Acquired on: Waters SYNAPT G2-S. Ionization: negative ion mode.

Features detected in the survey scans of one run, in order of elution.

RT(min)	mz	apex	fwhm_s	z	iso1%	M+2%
6.49	870.483	9.9e2	62	-	-	-
6.49	559.170	9.0e2	35	-	-	-
6.49	433.104	7.1e2	7	-	-	-
6.49	351.251	6.1e2	31	-	-	-
6.49	254.109	6.1e2	7	-	-	-
6.49	193.087	5.6e2	8	-	-	-
6.49	315.134	5.1e2	10	-	-	-
6.51	513.053	1.9e3	57	-	-	-
6.51	203.129	9.0e2	59	-	-	-
6.51	251.092	8.3e2	12	-	-	-
6.51	223.028	7.3e2	16	-	-	-
6.51	422.997	7.1e2	7	-	-	-
6.51	395.000	7.1e2	21	-	-	-
6.52	650.256	1.9e3	5	1	35	-
6.52	439.049	1.2e3	51	-	-	-
6.52	507.036	1.0e3	78	-	-	-
6.52	155.108	9.8e2	67	-	-	-
6.52	485.168	8.2e2	11	-	-	-
6.52	272.883	7.7e2	10	-	-	-
6.52	1111.993	6.8e2	10	-	-	-
6.52	226.877	5.6e2	13	-	-	-
6.52	165.129	5.3e2	8	-	-	-
6.52	164.072	4.8e2	8	-	-	-
6.52	381.188	4.7e2	11	-	-	-
6.54	379.033	1.6e3	25	-	-	-
6.54	441.158	1.0e3	7	-	-	-
6.54	261.161	1.0e3	8	-	-	-
6.54	369.188	9.8e2	82	-	-	-
6.54	1147.008	8.5e2	8	2	132	-
6.54	446.071	6.9e2	12	-	-	-
6.54	136.041	6.7e2	26	-	-	-
6.54	234.114	6.6e2	15	-	-	-
6.54	305.149	5.4e2	6	-	-	-
6.56	154.948	1.9e3	169	-	-	-
6.56	411.235	1.3e3	46	-	-	-
6.56	353.158	1.0e3	89	-	-	-
6.56	341.049	9.8e2	36	-	-	-
6.56	649.027	9.3e2	51	-	-	-
6.56	232.059	9.2e2	47	-	-	-
6.56	246.576	9.0e2	46	-	-	-
